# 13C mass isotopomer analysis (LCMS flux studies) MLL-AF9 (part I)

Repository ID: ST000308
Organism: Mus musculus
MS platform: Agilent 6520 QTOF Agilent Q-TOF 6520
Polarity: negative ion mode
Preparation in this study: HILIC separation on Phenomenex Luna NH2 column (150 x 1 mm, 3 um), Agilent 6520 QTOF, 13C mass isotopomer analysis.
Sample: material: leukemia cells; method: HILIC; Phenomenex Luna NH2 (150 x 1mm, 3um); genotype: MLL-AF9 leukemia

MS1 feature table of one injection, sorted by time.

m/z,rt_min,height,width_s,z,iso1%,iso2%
878.524,32.35,1.4e3,82,1,49,79
257.923,32.38,2.1e3,71,-,-,-
663.528,32.40,1.3e3,84,-,-,-
331.105,32.42,1.6e3,9,-,-,-
779.573,32.42,1.3e3,53,-,-,-
289.061,32.43,1.9e3,5,-,-,-
171.137,32.43,1.8e3,197,-,-,-
655.553,32.43,1.3e3,35,-,-,-
465.143,32.47,4.6e3,7,-,-,-
523.104,32.47,1.3e3,10,-,-,-
311.164,32.50,1.4e3,6,-,-,-
443.234,32.52,2.7e3,20,-,-,-
312.907,32.52,1.9e3,75,-,-,-
289.057,32.53,2.0e3,13,-,-,-
519.274,32.53,1.8e3,44,-,-,-
261.055,32.53,1.4e3,27,-,-,-
830.596,32.58,1.3e3,12,1,74,-
793.554,32.60,2.0e3,52,-,-,-
802.571,32.60,1.2e3,28,-,-,-
370.244,32.62,1.3e3,128,-,-,-
261.057,32.62,1.3e3,12,-,-,-
235.179,32.65,1.6e3,9,-,-,-
400.052,32.65,1.5e3,106,-,-,-
329.092,32.67,2.0e3,36,-,-,-
619.432,32.67,1.3e3,13,-,-,-
445.223,32.67,1.3e3,15,-,-,-
260.918,32.68,1.2e3,63,-,-,-
465.150,32.70,4.6e3,28,-,-,-
332.915,32.70,1.2e3,59,-,-,-
679.534,32.72,1.3e3,17,-,-,-
819.603,32.73,1.7e3,105,-,-,-
829.592,32.75,1.3e3,103,-,-,-
705.541,32.77,1.4e3,31,-,-,-
465.147,32.82,4.5e3,54,-,-,-
271.099,32.82,2.3e3,129,-,-,-
736.530,32.83,3.0e3,108,-,-,-
261.054,32.83,1.8e3,14,-,-,-
831.593,32.83,1.3e3,15,-,-,-
657.558,32.85,2.9e3,9,-,-,-
345.089,32.87,2.6e3,27,-,-,-
765.581,32.87,1.6e3,98,-,-,-
752.541,32.87,1.6e3,8,-,-,-
672.592,32.88,1.4e3,17,-,-,-
764.577,32.92,2.4e3,110,-,-,-
830.596,32.92,1.8e3,147,-,-,-
329.093,32.93,1.9e3,19,-,-,-
466.148,32.97,1.9e3,43,-,-,-
257.927,32.97,1.3e3,10,-,-,-
804.602,32.98,3.1e3,32,-,-,-
828.590,32.98,2.2e3,89,-,-,-
655.554,33.00,1.6e3,27,-,-,-
368.245,33.02,2.8e3,80,-,-,-
593.130,33.02,1.2e3,88,-,-,-
331.099,33.03,1.7e3,116,-,-,-
586.530,33.03,1.4e3,73,-,-,-
311.167,33.07,1.8e3,98,-,-,-
249.973,33.07,1.3e3,65,-,-,-
657.558,33.08,2.8e3,9,-,-,-
445.228,33.08,1.3e3,17,-,-,-
672.601,33.08,1.3e3,11,-,-,-
347.090,33.12,1.7e3,35,-,-,-
330.081,33.17,1.5e3,115,-,-,-
443.235,33.18,2.7e3,105,1,44,-
257.924,33.18,2.0e3,110,-,-,-
723.505,33.18,1.6e3,33,-,-,-
632.508,33.18,1.6e3,99,-,-,-
312.907,33.20,1.9e3,67,-,-,-
274.053,33.20,1.6e3,27,-,-,-
517.148,33.22,1.7e3,55,-,-,-
289.059,33.23,2.3e3,58,-,-,-
523.111,33.23,1.6e3,34,-,-,-
261.056,33.23,1.5e3,30,-,-,-
672.591,33.25,1.4e3,18,-,-,-
345.090,33.27,2.6e3,19,-,-,-
698.515,33.27,2.0e3,4,-,-,-
866.612,33.30,1.3e3,46,-,-,-
677.533,33.35,2.2e3,141,-,-,-
906.635,33.35,2.0e3,89,-,-,-
698.521,33.37,1.9e3,10,-,-,-
703.517,33.40,1.8e3,75,-,-,-
667.598,33.40,1.6e3,129,-,-,-
445.230,33.40,1.4e3,61,-,-,-
690.516,33.42,1.3e3,83,-,-,-
332.915,33.42,1.3e3,67,-,-,-
627.461,33.43,1.4e3,79,-,-,-
271.153,33.45,1.3e3,38,-,-,-
345.088,33.48,2.3e3,33,-,-,-
824.565,33.48,1.6e3,10,-,-,-
891.625,33.50,5.5e3,85,1,52,-
274.053,33.50,1.7e3,29,-,-,-
698.511,33.50,1.7e3,35,-,-,-
704.556,33.50,1.2e3,79,-,-,-
700.508,33.53,1.5e3,55,-,-,-
705.542,33.53,1.3e3,24,-,-,-
893.630,33.55,1.2e3,9,-,-,-
702.516,33.57,2.0e3,19,-,-,-
619.437,33.60,1.9e3,58,1,46,-
444.240,33.62,1.4e3,7,-,-,-
866.595,33.63,1.8e3,31,-,-,-
678.543,33.63,1.3e3,55,-,-,-
